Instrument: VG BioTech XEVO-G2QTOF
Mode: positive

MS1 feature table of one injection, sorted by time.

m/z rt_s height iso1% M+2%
116.071 449 3.5e2 - -
154.991 449 3.8e2 - -
351.250 449 3.5e2 - -
292.199 449 6.2e2 - -
169.977 449 4.6e2 - -
273.182 450 6.3e2 - -
182.984 450 3.3e2 - -
309.208 450 6.5e2 - -
534.322 451 6.2e2 - -
492.269 451 3.7e2 - -
90.507 452 3.3e2 - -
130.968 452 3.4e2 - -
158.958 452 5.5e2 - -
112.018 452 5.5e2 - -
293.210 453 3.7e2 - -
184.984 454 3.3e2 - -
139.988 455 4.4e2 - -
291.196 455 3.3e2 - -
325.232 456 3.9e2 - -
325.238 456 6.4e2 18 -
130.966 456 3.7e2 - -
158.962 456 8.3e2 - -
169.977 457 4.2e2 - -
325.245 457 3.9e2 - -
266.183 457 6.3e2 - -
139.987 457 4.0e2 - -
219.177 458 5.5e2 - -
177.054 458 4.4e2 - -
325.236 459 4.0e2 - -
316.287 459 3.5e2 - -
266.187 459 5.6e2 - -
149.026 459 3.7e2 - -
158.967 459 3.5e2 - -
219.174 460 6.8e2 - -
186.958 460 4.9e2 - -
110.018 460 5.9e2 - -
247.174 461 7.6e2 - -
316.282 461 3.7e2 - -
182.986 462 3.3e2 - -
186.955 462 4.5e2 - -
112.018 463 6.2e2 - -
169.978 463 4.0e2 - -
275.203 463 4.4e2 - -
130.967 464 3.3e2 - -
139.989 464 4.8e2 - -
257.190 464 3.5e2 - -
275.202 465 5.1e2 - -
184.986 465 3.7e2 - -
233.188 466 3.8e2 19 -
110.020 466 5.3e2 - -
186.959 466 4.3e2 - -
169.977 466 4.6e2 - -
186.956 466 5.2e2 - -
210.065 467 4.1e2 - -
233.194 468 3.4e2 - -
325.238 469 5.0e2 - -
110.019 470 5.6e2 - -
293.209 470 3.7e2 - -
182.984 472 3.5e2 - -
169.977 472 4.6e2 - -
275.198 473 4.7e2 - -
110.020 473 4.7e2 - -
139.988 473 5.6e2 - -
110.022 473 5.3e2 - -
293.209 474 3.8e2 - -
277.218 474 3.6e2 - -
275.202 475 4.6e2 - -
130.967 475 3.7e2 - -
154.991 475 3.4e2 - -
490.292 476 6.5e2 - -
490.287 476 8.5e2 29 -
275.200 476 4.4e2 - -
184.984 478 3.5e2 - -
110.020 478 6.0e2 - -
169.979 479 3.8e2 - -
349.231 479 6.7e2 - -
130.049 481 3.6e2 - -
169.976 482 3.5e2 - -
429.197 482 3.8e2 - -
429.204 483 6.4e2 - -
275.201 483 6.8e2 - -
323.221 483 3.7e2 - -
293.216 484 5.3e2 - -
182.986 484 3.6e2 - -
194.116 484 5.5e2 - -
429.199 484 5.7e2 - -
139.987 484 5.2e2 - -
293.210 485 4.3e2 - -
367.248 485 7.7e2 17 -
275.201 485 6.9e2 - -
186.956 485 4.0e2 - -
194.121 485 4.0e2 - -
350.241 486 4.0e2 - -
110.020 486 5.7e2 - -
194.118 486 4.0e2 - -
186.953 487 4.0e2 - -
275.198 487 4.4e2 - -
249.185 488 8.0e2 - -
367.247 488 4.3e2 - -
349.234 489 7.8e2 29 -
169.979 489 3.4e2 - -
186.957 489 4.2e2 - -
349.244 489 4.1e2 - -
249.182 489 7.0e2 - -
249.186 490 6.7e2 28 -
112.017 491 8.2e2 - -
184.984 491 3.9e2 - -
139.989 492 5.4e2 - -
249.189 492 4.0e2 - -
279.092 492 3.4e2 - -
184.986 494 3.4e2 - -
112.018 497 6.8e2 - -
169.977 497 3.4e2 - -
139.987 498 5.7e2 - -
139.990 498 3.7e2 - -
154.989 498 3.4e2 - -
215.176 500 5.3e2 - -
233.189 500 8.1e2 - -
169.977 500 4.1e2 - -
279.093 501 3.8e2 - -
233.192 501 7.2e2 - -
215.180 501 3.6e2 - -
325.236 501 8.4e2 - -
184.980 501 4.0e2 - -
233.191 502 4.6e2 - -
613.404 502 3.8e2 - -
351.254 502 4.4e2 33 -
325.240 502 6.9e2 - -
110.020 503 4.3e2 - -
112.020 504 4.5e2 - -
184.986 504 3.6e2 - -
291.199 505 3.4e2 - -
184.988 506 3.7e2 - -
158.959 506 4.5e2 - -
139.989 506 7.2e2 - -
291.195 507 3.6e2 - -
141.983 507 3.4e2 - -
110.020 508 5.2e2 - -
293.210 508 3.7e2 - -
351.257 509 5.7e2 - -
184.985 509 4.6e2 - -
497.313 510 6.1e2 - -
351.251 510 6.4e2 - -
110.023 510 4.2e2 - -
335.260 511 6.3e2 - -
325.238 511 3.7e2 - -
186.956 511 3.6e2 - -
233.191 511 3.6e2 - -
497.319 511 4.7e2 - -
243.210 511 4.3e2 - -
354.274 511 8.8e2 - -
335.255 511 5.7e2 - -
261.222 511 9.2e2 - -
367.149 511 5.5e2 - -
90.507 511 3.5e2 - -
262.225 512 3.8e2 - -
659.361 512 3.8e2 - -
186.959 512 3.5e2 - -
354.262 512 4.6e2 - -
497.306 512 4.5e2 - -
335.262 512 6.2e2 25 -
184.986 512 3.8e2 - -
261.229 513 3.5e2 - -
659.372 513 3.8e2 - -
261.220 513 6.9e2 - -
497.312 514 6.2e2 - -
261.221 514 4.6e2 - -
112.018 514 8.5e2 - -
184.984 515 3.6e2 - -
476.280 515 5.1e2 - -
186.955 515 4.3e2 - -
158.961 515 6.8e2 - -
336.258 515 3.5e2 - -
335.260 516 6.5e2 - -
578.247 516 3.4e2 49 -
476.281 516 8.2e2 - -
613.410 516 7.7e2 - -
110.018 516 3.9e2 - -
184.983 517 4.1e2 - -
112.016 517 7.2e2 - -
520.336 517 3.7e2 - -
613.415 518 8.3e2 34 -
184.986 518 3.9e2 - -
110.020 518 4.9e2 - -
476.279 518 8.0e2 - -
111.524 518 3.7e2 - -
130.049 518 3.4e2 - -
184.074 518 4.6e2 - -
613.406 520 6.1e2 - -
364.324 520 5.9e2 - -
364.315 520 3.4e2 - -
476.270 521 3.8e2 - -
519.323 521 9.3e2 - -
112.016 521 7.2e2 - -
249.185 523 7.2e2 - -
110.019 523 4.7e2 - -
519.332 523 4.5e2 - -
90.507 523 3.5e2 - -
291.195 523 5.1e2 - -
335.262 524 3.5e2 - -
